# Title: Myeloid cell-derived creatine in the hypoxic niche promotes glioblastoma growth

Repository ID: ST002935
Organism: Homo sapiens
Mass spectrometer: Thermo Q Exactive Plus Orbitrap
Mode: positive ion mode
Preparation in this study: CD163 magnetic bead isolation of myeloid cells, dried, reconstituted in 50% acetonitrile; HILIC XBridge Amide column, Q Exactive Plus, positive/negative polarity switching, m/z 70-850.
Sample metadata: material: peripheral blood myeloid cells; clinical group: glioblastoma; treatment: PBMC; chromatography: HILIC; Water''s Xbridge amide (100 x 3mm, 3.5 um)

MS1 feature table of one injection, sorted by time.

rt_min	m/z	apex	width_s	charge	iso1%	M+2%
6.61	111.0916	2.3e4	130	-	-	-
6.61	152.0817	2.1e4	119	-	-	-
6.61	248.1698	1.6e4	45	-	-	-
6.64	158.1539	4.0e5	65	-	-	-
6.64	100.1120	1.3e5	109	-	-	-
6.64	184.1806	4.9e4	10	-	-	-
6.64	88.1120	4.0e4	69	-	-	-
6.64	305.1569	3.4e4	49	-	-	-
6.64	166.0975	3.1e4	18	-	-	-
6.64	756.9193	2.9e4	6	-	-	-
6.64	168.0768	2.3e4	38	-	-	-
6.64	156.1019	2.2e4	37	-	-	-
6.64	186.1488	1.6e4	61	-	-	-
6.64	151.0615	1.6e4	24	-	-	-
6.64	193.1335	1.4e4	14	-	-	-
6.67	198.0105	1.8e5	51	1	12	41
6.67	209.9871	1.6e5	51	-	-	-
6.67	483.3427	1.4e5	8	-	-	-
6.67	194.0097	3.7e4	51	-	-	-
6.67	196.0068	3.1e4	8	-	-	-
6.67	89.0705	2.8e4	79	-	-	-
6.67	126.0662	2.1e4	21	-	-	-
6.67	158.9810	2.1e4	18	-	-	-
6.67	138.0661	1.7e4	22	-	-	-
6.67	87.0553	1.5e4	12	-	-	-
6.67	83.0335	1.3e4	18	-	-	-
6.67	118.1226	1.2e4	25	-	-	-
6.71	217.0052	2.2e4	12	-	-	-
6.71	174.8961	1.8e4	14	-	-	-
6.71	83.0519	1.7e4	16	-	-	-
6.71	68.0496	1.3e4	20	-	-	-
6.74	150.1124	3.3e5	14	-	-	-
6.74	135.0791	1.0e4	14	-	-	-
6.77	170.9576	3.9e4	21	-	-	-
6.77	102.1277	2.3e4	16	-	-	-
6.80	122.0964	2.2e5	10	-	-	-
6.80	240.1020	2.7e4	8	-	-	-
6.80	741.9828	1.8e4	20	-	-	-
6.80	161.0921	1.7e4	10	-	-	-
6.84	79.2285	1.8e5	10	-	-	-
6.84	159.1573	7.3e4	10	-	-	-
6.84	712.5661	3.8e4	22	-	-	-
6.84	728.0034	3.1e4	40	-	-	-
6.84	239.0373	1.8e4	14	-	-	-
6.87	246.1699	2.1e4	14	-	-	-
6.90	733.9951	2.2e5	43	-	-	-
6.90	73.0760	3.4e4	47	-	-	-
6.90	551.5614	2.9e4	20	-	-	-
6.90	178.2651	2.1e4	18	-	-	-
6.90	564.5212	1.8e4	32	-	-	-
6.90	118.0767	1.5e4	25	-	-	-
6.94	287.0440	6.5e4	22	-	-	-
6.94	443.0577	3.1e4	16	-	-	-
6.94	364.5517	2.9e4	24	-	-	-
6.97	74.0964	4.1e5	10	1	4	-
6.97	549.0655	4.6e4	14	-	-	-
6.97	100.0869	4.2e4	71	-	-	-
6.97	562.5243	3.9e4	32	-	-	-
6.97	500.0540	3.5e4	22	-	-	-
6.97	470.5580	3.2e4	22	-	-	-
6.97	579.5594	2.9e4	22	-	-	-
6.97	554.5569	2.7e4	20	-	-	-
6.97	725.5277	2.2e4	12	-	-	-
7.00	185.1647	2.6e5	6	-	-	-
7.00	660.0624	1.4e5	24	-	-	-
7.00	419.5518	9.5e4	14	-	-	-
7.00	664.0577	6.6e4	20	-	-	-
7.00	819.0715	5.2e4	16	-	-	-
7.00	739.9864	4.7e4	42	-	-	-
7.00	389.0563	3.8e4	18	-	-	-
7.00	817.0757	3.5e4	22	-	-	-
7.00	711.5683	3.3e4	18	-	-	-
7.00	823.0659	3.3e4	20	-	-	-
7.00	474.5523	2.7e4	22	-	-	-
7.04	871.0757	1.8e5	20	-	-	-
7.04	177.0434	1.5e5	24	-	-	-
7.04	285.0469	1.1e5	22	-	-	-
7.04	342.0440	1.0e5	24	-	-	-
7.04	442.0594	8.2e4	20	-	-	-
7.04	283.0499	6.8e4	20	-	-	-
7.04	873.5710	5.5e4	12	-	-	-
7.04	339.0483	5.3e4	14	-	-	-
7.04	869.0786	5.2e4	12	-	-	-
7.04	181.0374	5.0e4	22	-	-	-
7.04	473.5537	4.8e4	12	-	-	-
7.04	471.5564	4.8e4	22	-	-	-
7.04	711.0040	4.6e4	12	-	-	-
7.04	872.5726	4.1e4	12	-	-	-
7.04	558.0495	3.2e4	16	-	-	-
7.04	737.5690	3.2e4	8	-	-	-
7.04	195.1128	3.1e4	88	-	-	-
7.04	416.5566	3.0e4	18	-	-	-
7.04	795.5626	2.7e4	16	-	-	-
7.04	337.0516	2.7e4	20	-	-	-
7.04	79.3394	2.4e4	18	-	-	-
7.04	79.1167	2.0e4	18	-	-	-
7.07	553.0589	4.1e5	18	-	-	-
7.07	446.0536	4.0e5	20	1	19	49
7.07	79.2287	3.8e5	18	-	-	-
7.07	872.0746	3.4e5	16	1	77	101
7.07	499.0568	3.3e5	22	-	-	-
7.07	501.0538	3.2e5	18	-	-	-
7.07	79.0068	3.1e5	20	-	-	-
7.07	605.0629	3.0e5	14	-	-	-
7.07	338.0500	3.0e5	20	-	-	-
7.07	79.4505	2.8e5	22	-	-	-
7.07	607.0599	2.8e5	18	1	52	51
7.07	497.0596	2.8e5	20	-	-	-
7.07	875.0699	2.6e5	16	1	70	47
7.07	606.0619	2.4e5	20	-	-	-
7.07	444.0565	2.3e5	22	1	42	-
7.07	340.0470	2.3e5	22	-	-	-
7.07	731.9980	1.9e5	43	-	-	-
7.07	79.2273	1.9e5	18	-	-	-
7.07	550.0637	1.9e5	22	-	-	-
7.07	79.0055	1.6e5	22	-	-	-
7.07	79.6724	1.6e5	20	-	-	-
7.07	179.0405	1.6e5	24	-	-	-
7.07	78.7849	1.5e5	20	-	-	-
7.07	870.0772	1.5e5	12	-	-	-
7.07	79.4492	1.5e5	22	-	-	-
7.07	336.0529	1.4e5	22	-	-	-
7.07	503.0506	1.4e5	14	-	-	-
7.07	658.0653	1.3e5	22	-	-	-
7.07	723.0513	1.2e5	26	-	-	-
7.07	391.0531	1.2e5	20	-	-	-
7.07	603.0655	1.1e5	22	-	-	-
7.07	662.0589	1.0e5	18	-	-	-
7.07	495.0628	1.0e5	20	-	-	-
7.07	672.8298	8.4e4	6	-	-	-
7.07	79.6711	8.2e4	22	-	-	-
7.07	78.7836	8.1e4	20	-	-	-
7.07	450.0478	7.4e4	16	-	-	-
7.07	417.5551	6.3e4	14	-	-	-
7.07	79.8943	6.1e4	18	-	-	-
7.07	418.5533	5.8e4	20	-	-	-
7.07	611.0527	5.6e4	16	-	-	-
7.07	713.5647	5.5e4	12	-	-	-
7.07	722.0147	5.1e4	20	-	-	-
7.07	472.5554	5.0e4	22	-	-	-
7.07	738.5685	4.9e4	12	1	66	91
7.07	580.5587	4.8e4	8	-	-	-
7.07	722.5317	4.3e4	12	1	56	73
7.07	553.5585	4.1e4	16	-	-	-
7.07	714.5636	4.1e4	14	-	-	-
7.07	124.0393	3.8e4	22	-	-	-
7.07	155.0815	3.7e4	64	-	-	-
7.07	883.5386	3.5e4	18	-	-	-
7.07	341.0455	3.1e4	16	-	-	-
7.07	79.8930	3.1e4	18	-	-	-
7.07	525.5591	2.8e4	18	-	-	-
7.07	721.5331	2.8e4	26	-	-	-
7.07	78.5626	2.7e4	20	-	-	-
7.07	550.5621	2.6e4	12	-	-	-
7.07	61.3391	2.1e4	10	-	-	-
7.07	527.5558	1.9e4	18	-	-	-
7.07	174.0761	1.8e4	22	-	-	-
7.07	204.0867	1.8e4	24	-	-	-
7.07	80.1161	1.7e4	14	-	-	-
7.07	61.4499	1.5e4	14	-	-	-
7.07	169.0606	1.4e4	14	-	-	-
7.10	551.0617	3.8e5	20	-	-	-
7.10	735.9920	2.2e5	41	-	-	-
7.10	730.0006	1.4e5	40	-	-	-
7.10	393.0504	1.4e5	22	-	-	-
7.10	173.0920	1.4e5	18	-	-	-
7.10	737.9894	1.2e5	43	-	-	-
7.10	604.0646	1.1e5	22	-	-	-
7.10	718.0209	1.1e5	43	-	-	-
7.10	656.0682	8.8e4	22	-	-	-
7.10	720.0181	8.6e4	42	-	-	-
7.10	821.0679	6.3e4	18	-	-	-
7.10	395.0471	6.0e4	20	-	-	-
7.10	420.5503	5.4e4	24	-	-	-
7.10	153.0658	4.8e4	20	-	-	-
7.10	114.0550	4.8e4	26	-	-	-
7.10	875.5694	4.5e4	12	1	69	-
7.10	365.5498	4.2e4	6	-	-	-
7.10	563.5229	4.1e4	24	-	-	-
7.10	741.5643	3.8e4	10	-	-	-
7.10	884.5365	3.6e4	20	-	-	-
7.10	526.5567	3.4e4	22	-	-	-
7.10	137.0458	3.1e4	16	-	-	-
7.10	215.1390	2.6e4	42	-	-	-
7.10	197.0920	2.4e4	26	-	-	-
7.10	186.1124	2.3e4	24	-	-	-
7.10	180.1018	1.7e4	12	-	-	-
7.13	147.0763	3.8e5	20	1	8	-
7.13	144.0655	3.4e5	24	1	8	-
7.13	90.0913	2.7e5	87	-	-	-
7.13	302.1960	1.7e5	10	-	-	-
7.13	171.0763	1.7e5	18	-	-	-
7.13	158.0811	1.6e5	22	1	8	-
7.13	146.0269	1.3e5	16	-	-	-
7.13	220.1179	1.0e5	14	-	-	-
7.13	148.0604	7.6e4	16	-	-	-
7.13	716.0237	7.2e4	43	-	-	-
7.13	174.1124	3.7e4	84	-	-	-
7.17	120.0655	2.6e5	88	1	5	-
7.17	146.0811	1.6e5	62	-	-	-
7.17	132.0655	1.3e5	48	-	-	-
7.17	117.0658	6.2e4	98	-	-	-
7.17	83.0575	6.1e4	24	-	-	-
7.17	106.0498	4.5e4	24	-	-	-
7.17	714.0272	4.0e4	44	-	-	-
7.17	160.0968	3.9e4	44	-	-	-
7.17	159.0763	3.8e4	20	-	-	-
7.17	185.0920	3.4e4	50	-	-	-
7.17	118.1225	3.0e4	14	-	-	-
7.17	161.0919	2.2e4	28	-	-	-
7.17	199.0138	1.8e4	20	-	-	-
7.20	211.9841	1.2e5	20	-	-	-
7.20	156.9838	5.4e4	16	-	-	-
7.20	244.1906	3.5e4	28	-	-	-
7.20	127.0501	1.8e4	34	-	-	-
7.20	102.0661	1.5e4	10	-	-	-
7.23	168.9605	4.9e4	26	-	-	-
7.23	305.1569	3.7e4	18	-	-	-
7.23	165.1022	2.2e4	14	-	-	-
7.23	83.0806	2.1e4	76	-	-	-
7.23	149.0807	1.5e4	22	-	-	-
7.23	83.0514	1.3e4	10	-	-	-
7.27	104.0705	2.7e5	193	-	-	-
7.27	319.1359	1.3e5	8	-	-	-
7.27	314.1805	8.4e4	10	-	-	-
7.27	188.0705	6.7e4	10	-	-	-
7.27	736.9530	4.6e4	16	-	-	-
7.27	738.9503	4.4e4	18	-	-	-
7.27	756.9206	4.4e4	16	-	-	-
7.27	190.1437	3.3e4	10	-	-	-
7.27	758.9167	3.2e4	12	-	-	-
7.27	81.0472	3.1e4	36	-	-	-
7.27	213.9811	2.1e4	12	-	-	-
7.27	180.9783	1.7e4	16	-	-	-
7.27	174.8958	1.4e4	20	-	-	-
7.30	205.0971	2.9e5	10	-	-	-
7.30	131.0815	2.4e5	176	-	-	-
7.30	128.0705	1.5e5	139	-	-	-
7.30	83.0578	6.9e4	12	-	-	-
7.30	137.9483	6.4e4	48	-	-	-
7.30	232.9136	5.7e4	20	-	-	-
7.30	120.0807	5.7e4	16	-	-	-
7.30	754.9234	5.2e4	16	-	-	-
7.30	138.0913	3.5e4	44	-	-	-
7.30	742.9431	2.7e4	18	-	-	-
7.30	775.8517	2.7e4	12	-	-	-
7.30	750.9280	2.7e4	14	-	-	-
7.30	159.0916	2.6e4	10	-	-	-
7.30	337.1425	2.6e4	22	-	-	-
7.30	217.0051	2.3e4	24	-	-	-
7.30	191.8869	2.2e4	38	-	-	-
7.30	96.0443	1.9e4	30	-	-	-
7.30	170.0811	1.8e4	24	-	-	-
7.30	137.0588	1.4e4	14	-	-	-
7.33	104.9923	1.6e5	14	-	-	-
7.33	146.0188	1.2e5	16	-	-	-
7.33	134.1175	1.0e5	8	-	-	-
7.33	121.9743	9.3e4	70	-	-	-
7.33	230.9164	9.0e4	18	-	-	-
7.33	214.9426	7.6e4	28	-	-	-
7.33	127.0865	6.6e4	84	-	-	-
7.33	752.9259	5.8e4	16	-	-	-
7.33	249.8457	5.5e4	30	-	-	-
7.33	216.9398	5.0e4	22	-	-	-
7.33	144.9821	4.6e4	76	-	-	-
7.33	740.9481	4.5e4	16	-	-	-
7.33	247.8487	4.4e4	36	-	-	-
7.33	759.8784	3.7e4	12	-	-	-
7.33	207.1127	3.6e4	10	-	-	-
7.33	263.8226	2.8e4	48	-	-	-
7.33	757.8816	2.5e4	14	-	-	-
7.33	110.0600	2.4e4	52	-	-	-
7.33	178.1226	2.3e4	30	-	-	-
7.33	734.9548	2.2e4	12	-	-	-
7.33	140.0706	1.9e4	34	-	-	-
7.33	520.3324	1.9e4	22	-	-	-
7.33	234.9107	1.8e4	10	-	-	-
7.33	231.8747	1.8e4	12	-	-	-
7.33	207.1371	1.7e4	8	-	-	-
7.33	164.0916	1.6e4	28	-	-	-
7.33	782.8050	1.5e4	10	-	-	-
7.33	338.7128	1.4e4	14	-	-	-
7.33	98.0600	1.4e4	14	-	-	-
7.37	96.9217	4.1e5	62	-	-	-
7.37	173.1648	1.9e5	8	-	-	-
7.37	247.1665	1.6e5	32	-	-	-
7.37	80.9478	1.4e5	78	-	-	-
7.37	404.2066	1.0e5	10	-	-	-
7.37	445.2330	9.2e4	10	-	-	-
7.37	138.9383	7.5e4	16	-	-	-
7.37	155.1177	6.7e4	10	-	-	-
7.37	82.9448	5.9e4	42	-	-	-
7.37	252.1838	5.7e4	14	-	-	-
7.37	150.9767	3.7e4	8	-	-	-
7.37	210.1334	3.0e4	76	-	-	-
7.37	122.9643	3.0e4	10	-	-	-
7.37	761.8758	2.9e4	14	-	-	-
7.37	189.8899	2.8e4	24	-	-	-
7.37	186.9952	2.8e4	8	-	-	-
7.37	777.8492	2.5e4	12	-	-	-
7.37	780.8067	2.4e4	12	-	-	-
7.37	208.0749	2.4e4	38	-	-	-
7.37	254.1806	2.1e4	14	-	-	-
7.37	186.1488	2.0e4	30	-	-	-
7.37	321.7806	1.9e4	16	-	-	-
7.37	766.8311	1.7e4	12	-	-	-
7.37	163.0007	1.7e4	12	-	-	-
7.37	168.1471	1.7e4	20	-	-	-
7.37	106.0524	1.5e4	36	-	-	-
7.37	267.8170	1.3e4	10	-	-	-
7.37	126.0913	1.2e4	24	-	-	-
7.40	120.9662	3.1e5	16	-	-	-
7.40	394.2892	1.6e5	10	-	-	-
7.40	275.1101	1.4e5	8	-	-	-
7.40	291.0839	9.1e4	8	-	-	-
7.40	311.1810	7.3e4	8	-	-	-
7.40	376.2588	6.6e4	10	-	-	-
7.40	202.9691	5.8e4	14	-	-	-
7.40	265.8198	3.7e4	20	-	-	-
7.40	307.8039	3.3e4	46	-	-	-
7.40	230.2478	2.4e4	42	-	-	-
7.40	228.2321	2.4e4	50	-	-	-
7.40	240.1441	2.3e4	28	-	-	-
7.40	764.8335	2.3e4	12	-	-	-
7.40	167.1179	2.3e4	44	-	-	-
7.40	179.1178	2.2e4	12	-	-	-
7.40	208.1623	2.2e4	44	-	-	-
7.40	351.1578	2.1e4	28	-	-	-
7.40	763.8717	1.8e4	14	-	-	-
7.40	304.1749	1.3e4	34	-	-	-
7.40	405.0527	1.1e4	10	-	-	-
7.43	86.0964	2.0e5	176	-	-	-
7.43	173.1284	1.2e5	174	-	-	-
7.43	286.2488	1.2e5	36	-	-	-
7.43	230.1392	5.5e4	12	-	-	-
7.43	246.1811	4.5e4	8	-	-	-
7.43	356.6838	2.8e4	42	-	-	-
7.43	182.0811	2.6e4	48	-	-	-
7.43	214.1436	2.2e4	14	-	-	-
7.43	490.5722	2.2e4	22	-	-	-
7.43	398.6682	1.9e4	32	-	-	-
7.43	85.0760	1.8e4	18	-	-	-
7.43	118.0765	1.7e4	18	-	-	-
7.43	98.0712	1.6e4	22	-	-	-
7.47	123.0552	4.3e5	26	-	-	-
7.47	148.0967	1.3e5	58	-	-	-
7.47	98.9187	1.2e5	76	-	-	-
7.47	154.0870	6.4e4	16	-	-	-
7.47	260.7608	3.2e4	54	-	-	-
7.47	323.7779	2.8e4	28	-	-	-
7.47	118.1104	2.8e4	16	-	-	-
7.47	340.7098	2.8e4	34	-	-	-
7.47	430.6161	2.7e4	22	-	-	-
7.47	132.0967	2.6e4	10	-	-	-
7.47	115.0632	2.3e4	70	-	-	-
7.47	414.6423	2.3e4	32	-	-	-
7.47	80.0324	2.2e4	42	-	-	-
7.47	342.7068	2.2e4	26	-	-	-
7.47	286.7712	2.0e4	22	-	-	-
7.47	282.7515	1.9e4	30	-	-	-
7.47	422.1949	1.6e4	14	-	-	-
7.50	60.0640	1.5e5	20	-	-	-
7.50	145.1335	1.0e5	8	-	-	-
7.50	60.0576	6.1e4	14	-	-	-
7.50	186.8281	6.1e4	66	-	-	-
7.50	156.0843	2.6e4	14	-	-	-
7.50	128.1069	2.4e4	44	-	-	-
7.50	416.6393	2.4e4	28	-	-	-
7.50	254.1598	2.4e4	48	-	-	-
7.50	510.5654	1.9e4	14	-	-	-
7.50	87.0552	1.8e4	42	-	-	-
7.53	283.1399	2.2e5	8	-	-	-
7.53	225.0868	1.7e5	8	-	-	-
7.53	77.0709	5.8e4	52	-	-	-
7.53	172.1191	4.4e4	22	-	-	-
7.53	180.1018	3.1e4	16	-	-	-
7.53	61.0398	2.4e4	40	-	-	-
7.53	86.0236	2.1e4	30	-	-	-
7.53	83.0517	2.0e4	28	-	-	-
7.53	290.7658	1.5e4	20	-	-	-
7.57	115.0865	9.0e4	30	-	-	-
7.57	112.0505	7.3e4	174	-	-	-
7.57	265.2121	1.8e4	8	-	-	-
7.57	189.1232	1.4e4	24	-	-	-
7.60	120.0556	7.4e4	153	-	-	-
7.60	230.8100	7.3e4	70	-	-	-
7.60	212.8389	5.4e4	26	-	-	-
7.60	156.8774	5.0e4	26	-	-	-
7.60	240.9840	2.9e4	74	-	-	-
7.60	174.1277	2.8e4	54	-	-	-
7.60	248.1698	2.5e4	26	-	-	-
7.60	306.7396	2.4e4	74	-	-	-
7.60	106.0393	2.4e4	32	-	-	-
7.60	196.8651	2.2e4	24	-	-	-
7.60	420.6595	2.1e4	20	-	-	-
7.60	174.8490	2.1e4	16	-	-	-
7.60	160.1160	1.7e4	38	-	-	-
7.60	203.1389	1.7e4	14	-	-	-
7.60	348.7242	1.6e4	16	-	-	-
7.60	166.0545	1.5e4	20	-	-	-
